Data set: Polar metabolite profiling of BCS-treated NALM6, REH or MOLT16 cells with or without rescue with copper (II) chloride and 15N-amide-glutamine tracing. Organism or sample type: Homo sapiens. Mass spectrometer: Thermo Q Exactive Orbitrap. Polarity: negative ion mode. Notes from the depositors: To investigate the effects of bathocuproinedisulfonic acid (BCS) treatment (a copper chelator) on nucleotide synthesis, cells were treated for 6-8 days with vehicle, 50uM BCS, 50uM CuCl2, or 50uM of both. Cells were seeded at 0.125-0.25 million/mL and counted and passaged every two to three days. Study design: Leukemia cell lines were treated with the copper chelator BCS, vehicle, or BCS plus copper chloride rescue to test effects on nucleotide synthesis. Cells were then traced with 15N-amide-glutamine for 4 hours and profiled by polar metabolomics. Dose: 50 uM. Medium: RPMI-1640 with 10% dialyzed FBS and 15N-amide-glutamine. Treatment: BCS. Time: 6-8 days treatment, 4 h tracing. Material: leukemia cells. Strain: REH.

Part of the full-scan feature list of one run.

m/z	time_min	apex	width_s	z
163.037	8.19	2.1e5	6	-
305.025	8.19	2.0e5	13	-
345.075	8.20	5.4e5	8	-
375.086	8.20	2.7e5	8	-
355.053	8.21	2.0e6	26	1
195.052	8.21	1.9e6	16	-
369.014	8.21	1.8e6	15	1
349.040	8.21	1.5e6	16	-
353.009	8.21	1.1e6	13	-
446.991	8.21	5.9e5	13	1
293.069	8.21	5.6e5	6	-
110.026	8.21	3.9e5	44	-
249.043	8.21	3.9e5	12	-
371.029	8.21	2.8e5	12	-
85.010	8.21	2.6e5	15	-
202.073	8.21	2.5e5	6	-
176.058	8.21	2.0e5	9	-
108.005	8.21	2.0e5	13	-
357.068	8.21	1.9e5	12	-
292.057	8.21	1.7e5	12	-
351.003	8.21	1.6e5	7	-
309.019	8.21	1.6e5	4	-
468.148	8.21	1.6e5	12	-
328.014	8.21	1.6e5	10	-
139.053	8.21	1.6e5	6	-
211.002	8.23	1.1e6	13	-
117.021	8.23	1.1e6	41	-
163.032	8.23	1.1e6	15	-
154.016	8.23	9.1e5	98	-
163.035	8.23	6.2e5	16	-
338.078	8.23	4.7e5	13	-
365.013	8.23	3.0e5	12	-
351.055	8.23	2.9e5	12	-
318.084	8.23	2.2e5	10	-
315.034	8.23	2.1e5	15	-
309.083	8.23	1.6e5	7	-
339.074	8.26	2.3e6	13	1
135.026	8.26	1.4e6	7	-
71.014	8.26	1.2e6	4	-
322.002	8.26	4.0e5	16	-
101.005	8.26	3.7e5	7	-
275.003	8.26	3.4e5	25	-
258.024	8.26	3.0e5	12	-
231.052	8.26	2.8e5	4	-
247.027	8.26	2.5e5	13	-
91.022	8.26	2.4e5	58	-
170.011	8.26	2.3e5	13	-
245.972	8.26	2.3e5	4	-
325.059	8.26	2.2e5	13	-
116.037	8.26	2.0e5	19	-
85.009	8.26	1.9e5	12	-
503.006	8.26	1.5e5	8	-
349.015	8.28	3.9e5	13	-
323.008	8.28	2.8e5	10	-
515.036	8.28	1.9e5	13	-
341.019	8.28	2.1e6	12	1
181.073	8.28	1.8e6	15	-
245.044	8.28	1.7e6	12	1
313.024	8.28	1.0e6	10	1
418.996	8.28	5.7e5	9	-
106.997	8.28	5.7e5	13	-
354.068	8.28	4.5e5	15	-
487.041	8.28	4.1e5	8	1
157.013	8.28	3.3e5	12	-
481.024	8.28	2.4e5	7	-
355.070	8.28	2.1e5	7	-
485.031	8.28	2.0e5	7	-
343.034	8.28	2.0e5	11	-
394.010	8.28	1.9e5	11	-
279.074	8.28	1.5e5	9	-
325.024	8.28	1.4e5	7	-
321.046	8.30	8.9e5	19	-
459.046	8.30	2.1e5	10	-
299.062	8.31	1.4e6	12	-
329.073	8.31	1.0e6	12	1
174.014	8.31	4.0e5	26	-
665.122	8.31	3.4e5	12	-
203.038	8.31	3.2e5	9	-
325.096	8.31	3.2e5	13	-
391.002	8.31	3.0e5	8	-
184.962	8.31	2.8e5	13	-
250.985	8.31	2.8e5	6	-
508.035	8.31	2.5e5	8	-
530.017	8.31	2.5e5	3	-
342.979	8.31	2.4e5	13	-
353.019	8.31	1.8e5	10	-
338.973	8.31	1.7e5	17	-
354.013	8.31	1.7e5	13	-
512.042	8.31	1.6e5	10	-
292.087	8.31	1.4e5	12	-
256.047	8.31	1.4e5	3	-
295.013	8.33	1.9e5	9	-
155.001	8.33	6.3e5	9	-
322.994	8.33	4.0e5	12	-
185.970	8.33	3.7e5	17	-
161.028	8.33	2.7e5	7	-
126.021	8.33	2.6e5	10	-
331.556	8.33	2.1e5	10	-
263.065	8.33	2.1e5	6	-
100.008	8.33	1.7e5	6	-
405.085	8.33	1.6e5	13	-
289.057	8.33	1.4e5	6	-
258.985	8.35	6.8e5	3	-
664.119	8.36	9.2e5	12	-
271.068	8.36	5.9e5	6	-
101.005	8.36	4.3e5	9	-
135.043	8.36	4.1e5	6	-
156.032	8.36	2.9e5	10	-
114.021	8.36	2.3e5	9	-
138.039	8.36	1.7e5	10	-
367.999	8.36	1.6e5	23	-
237.125	8.36	1.5e5	4	-
220.984	8.36	1.4e5	7	-
160.993	8.38	2.1e6	15	-
341.975	8.38	9.5e5	19	-
135.073	8.38	8.8e5	7	-
202.037	8.38	5.3e5	38	-
279.038	8.38	4.7e5	12	-
130.983	8.38	3.3e5	6	-
189.042	8.38	3.2e5	17	-
157.125	8.38	3.0e5	7	-
185.011	8.38	2.4e5	6	-
217.049	8.38	2.0e5	9	-
142.016	8.38	1.8e5	6	-
262.074	8.38	1.8e5	9	-
199.992	8.38	1.7e5	6	-
337.089	8.38	1.7e5	6	-
159.032	8.38	1.6e5	7	-
89.044	8.38	1.6e5	9	-
380.065	8.40	9.8e5	3	-
291.084	8.40	9.7e5	15	-
362.994	8.40	5.1e5	4	-
275.014	8.40	3.8e5	3	-
352.070	8.40	2.6e5	13	-
335.071	8.40	1.6e5	7	-
426.071	8.40	1.4e5	6	-
263.042	8.40	5.4e5	9	-
228.010	8.40	3.0e5	10	-
326.073	8.40	2.8e5	9	-
239.005	8.40	2.0e5	10	-
136.042	8.40	1.9e5	6	-
509.018	8.40	1.5e5	7	-
259.058	8.42	2.2e5	15	-
449.075	8.43	3.1e5	19	-
343.052	8.43	2.7e5	9	-
383.065	8.43	2.6e5	10	-
331.029	8.43	2.3e5	16	-
233.012	8.43	1.7e5	7	-
233.156	8.43	1.7e5	6	-
512.090	8.43	1.5e5	4	-
311.063	8.45	5.7e5	6	-
350.054	8.45	5.4e5	9	-
174.042	8.45	1.5e6	22	-
118.053	8.45	1.4e6	39	-
353.054	8.45	1.4e6	11	1
333.063	8.45	3.9e5	10	-
305.016	8.45	3.8e5	15	-
210.984	8.45	3.1e5	9	-
349.059	8.45	3.0e5	12	-
318.064	8.45	2.6e5	8	-
395.009	8.45	2.5e5	12	-
247.995	8.45	2.3e5	13	-
393.050	8.45	2.2e5	8	-
73.029	8.45	1.9e5	9	-
291.975	8.45	1.6e5	9	-
291.009	8.45	1.6e5	4	-
334.059	8.47	1.2e6	11	-
375.038	8.47	2.5e5	7	-
160.026	8.48	1.6e6	20	-
362.054	8.48	1.4e6	11	1
323.043	8.48	1.3e6	9	1
357.058	8.48	1.3e6	13	1
100.041	8.48	6.7e5	50	-
286.057	8.48	5.1e5	12	-
350.042	8.48	4.8e5	7	-
403.061	8.48	4.7e5	13	-
172.027	8.48	4.5e5	12	-
305.033	8.48	3.8e5	15	-
165.068	8.48	3.7e5	12	-
364.070	8.48	3.5e5	8	-
332.032	8.48	2.6e5	10	-
290.070	8.48	2.6e5	10	-
413.021	8.48	2.5e5	6	-
301.068	8.48	2.4e5	4	-
349.023	8.48	2.3e5	4	-
405.068	8.48	2.2e5	7	-
241.048	8.48	1.9e5	4	-
391.069	8.48	1.7e5	7	-
422.057	8.48	1.6e5	7	-
339.057	8.48	1.5e5	4	-
316.036	8.50	1.1e6	9	-
302.052	8.50	4.4e5	88	-
378.049	8.50	4.2e5	17	-
380.053	8.50	3.6e5	15	-
322.048	8.50	2.7e5	11	-
407.064	8.50	2.4e5	17	-
318.052	8.50	1.8e5	12	-
351.038	8.50	2.2e6	8	1
336.058	8.50	1.7e6	11	-
381.049	8.50	1.6e6	12	1
288.042	8.50	1.5e6	9	-
262.057	8.50	1.0e6	9	-
229.977	8.50	1.0e6	9	-
249.026	8.50	9.7e5	15	1
293.041	8.50	7.6e5	3	-
358.040	8.50	7.3e5	12	1
375.999	8.50	6.6e5	12	-
344.043	8.50	6.4e5	11	-
396.971	8.50	5.9e5	13	-
158.995	8.50	4.4e5	13	-
189.022	8.50	4.4e5	19	-
255.063	8.50	3.7e5	4	-
292.068	8.50	3.7e5	26	-
361.058	8.50	3.6e5	13	-
198.023	8.50	3.0e5	6	-
367.015	8.50	2.9e5	7	-
261.073	8.50	2.8e5	4	-
116.985	8.50	2.8e5	7	-
379.069	8.50	2.6e5	12	-
285.050	8.50	2.6e5	9	-
319.079	8.50	2.6e5	19	-
232.047	8.50	2.5e5	7	-
381.068	8.50	2.4e5	3	-
285.073	8.50	2.3e5	7	-
229.036	8.50	2.1e5	4	-
391.053	8.50	2.0e5	8	-
258.062	8.50	2.0e5	4	-
465.071	8.50	1.8e5	9	-
312.011	8.50	1.7e5	7	-
540.086	8.50	1.7e5	4	-
321.028	8.50	1.7e5	7	-
540.988	8.50	1.7e5	9	-
352.089	8.50	1.6e5	3	-
427.054	8.50	1.6e5	6	-
463.055	8.50	1.6e5	7	-
320.053	8.50	1.6e5	7	-
294.994	8.50	1.4e5	4	-
235.047	8.52	7.6e5	15	-
339.046	8.52	4.4e5	15	-
127.005	8.53	1.1e6	15	-
348.058	8.53	8.3e5	16	-
313.018	8.53	8.2e5	11	-
298.026	8.53	8.0e5	9	-
200.021	8.53	7.3e5	16	-
333.028	8.53	6.1e5	15	-
380.037	8.53	3.7e5	11	-
435.059	8.53	3.2e5	10	-
314.021	8.53	3.1e5	6	-
310.999	8.53	2.4e5	11	-
256.237	8.53	2.3e5	4	-
243.052	8.53	2.3e5	6	-
229.960	8.53	2.3e5	4	-
445.044	8.53	2.1e5	9	-
245.079	8.53	2.1e5	6	-
342.045	8.53	2.0e5	6	-
403.033	8.53	2.0e5	6	-
236.079	8.53	1.9e5	4	-
463.091	8.53	1.8e5	4	-
372.051	8.53	1.6e5	3	-
289.057	8.53	1.4e5	4	-
378.037	8.54	5.5e5	13	-
390.050	8.55	2.2e6	11	1
214.997	8.55	1.2e6	16	-
316.068	8.55	1.1e6	11	1
247.047	8.55	1.0e6	14	-
202.974	8.55	9.8e5	17	-
393.038	8.55	7.5e5	9	1
181.995	8.55	7.2e5	10	-
193.025	8.55	5.6e5	16	-
389.053	8.55	5.5e5	11	-
423.005	8.55	5.1e5	11	-
301.038	8.55	5.0e5	10	1
128.001	8.55	4.7e5	54	-
361.023	8.55	4.0e5	14	-
73.029	8.55	3.7e5	4	-
315.017	8.55	3.4e5	11	-
72.993	8.55	2.7e5	31	-
404.046	8.55	2.7e5	15	-
283.988	8.55	2.6e5	12	-
397.044	8.55	2.4e5	9	-
359.024	8.55	2.4e5	13	-
459.060	8.55	2.4e5	9	-
343.047	8.55	2.4e5	9	-
466.085	8.55	2.3e5	13	-
304.036	8.55	2.2e5	4	-
423.040	8.55	2.0e5	4	-
440.020	8.55	2.0e5	4	-
259.027	8.55	1.9e5	7	-
360.027	8.55	1.8e5	12	-
300.042	8.55	1.6e5	7	-
320.063	8.57	1.4e6	22	-
384.051	8.57	5.9e5	11	-
378.998	8.57	2.7e5	13	-
409.044	8.57	1.4e6	12	1
86.001	8.57	5.7e5	13	-
216.994	8.57	5.6e5	16	-
373.078	8.57	3.0e5	6	-
346.059	8.57	2.9e5	9	-
214.013	8.57	2.8e5	12	-
525.020	8.57	2.4e5	6	-
297.007	8.57	2.2e5	9	-
253.057	8.57	1.9e5	4	-
347.063	8.57	1.8e5	16	-
346.048	8.57	1.7e5	4	-
381.085	8.57	1.6e5	4	-
374.055	8.57	1.6e5	12	-
536.072	8.57	1.5e5	4	-
145.025	8.60	2.0e6	13	-
98.967	8.60	1.9e6	23	-
208.987	8.60	1.1e6	25	-
226.013	8.60	9.4e5	22	-
140.985	8.60	5.1e5	13	-
401.057	8.60	4.8e5	11	-
406.044	8.60	4.6e5	15	-
408.060	8.60	4.4e5	16	-
371.047	8.60	3.8e5	20	-
586.993	8.60	3.7e5	13	1
202.037	8.60	3.4e5	12	-
297.023	8.60	2.7e5	12	-
244.024	8.60	2.6e5	4	-
328.992	8.60	2.1e5	4	-
264.073	8.60	2.0e5	12	-
366.046	8.60	1.8e5	4	-
493.066	8.60	1.8e5	4	-
229.959	8.60	1.7e5	3	-
491.050	8.60	1.7e5	9	-
294.082	8.60	1.5e5	4	-
229.998	8.60	1.5e5	7	-
222.993	8.62	5.5e5	13	-
183.008	8.62	4.3e5	7	-
408.048	8.62	3.7e5	13	-
405.048	8.62	3.3e5	9	-
377.018	8.62	3.2e5	4	-
441.016	8.62	2.7e5	12	-
343.029	8.62	2.4e5	6	-
366.971	8.62	2.2e5	9	-
281.028	8.62	2.2e5	9	-
358.017	8.62	1.9e5	10	-
296.015	8.62	1.6e5	6	-
425.004	8.62	1.6e5	12	-
362.030	8.62	1.5e5	4	-
330.060	8.62	1.4e5	4	-
231.052	8.65	8.1e5	13	-
405.029	8.65	3.9e5	12	-
215.034	8.65	3.0e5	6	-
304.068	8.65	2.3e5	13	-
347.043	8.65	2.3e5	23	-
92.928	8.65	2.2e5	9	-
406.993	8.65	1.9e5	10	-
324.066	8.65	1.9e5	20	-
367.015	8.65	1.9e5	4	-
311.052	8.65	1.7e5	4	-
523.076	8.65	1.6e5	4	-
298.999	8.65	1.6e5	6	-
512.090	8.65	1.5e5	10	-
290.100	8.65	1.4e5	7	-
385.052	8.65	1.4e5	13	-
415.019	8.65	1.4e5	4	-
228.994	8.67	1.1e6	28	-
134.047	8.67	6.1e5	13	-
213.983	8.67	4.5e5	37	-
162.014	8.67	2.6e5	22	-
423.060	8.67	2.2e5	9	-
515.090	8.67	2.1e5	10	-
353.037	8.67	1.9e5	4	-
487.095	8.67	1.7e5	12	-
533.976	8.67	1.6e5	7	-
273.062	8.67	1.5e5	6	-
393.080	8.69	3.9e5	10	-
401.066	8.69	2.6e5	8	1
398.058	8.69	2.2e5	15	-
307.031	8.70	4.4e5	20	-
275.014	8.70	2.4e5	9	-
131.025	8.70	2.4e5	6	-
345.075	8.70	2.0e5	7	-
395.084	8.70	2.0e5	15	1
229.987	8.70	1.8e5	3	-
244.047	8.70	1.5e5	19	-
229.036	8.70	1.5e5	4	-
286.003	8.70	1.4e5	9	-
367.052	8.70	1.4e5	17	-
141.032	8.72	8.6e5	13	-
395.064	8.72	3.3e5	7	-
232.066	8.72	2.8e5	9	-
275.042	8.72	2.4e5	9	-
114.021	8.72	2.3e5	23	-
223.047	8.72	1.5e5	6	-
123.063	8.74	4.5e5	13	-
325.042	8.74	3.2e5	15	-
333.045	8.74	3.0e5	16	-
141.982	8.74	2.7e5	16	-
220.047	8.74	2.4e5	13	-
354.058	8.74	2.1e5	18	-
86.025	8.74	1.8e5	26	-
177.042	8.74	1.6e5	7	-
375.086	8.76	5.9e5	10	1
423.090	8.76	4.1e5	12	-
319.048	8.77	1.4e6	19	1
242.081	8.77	1.4e6	15	1
308.068	8.77	1.3e6	15	-
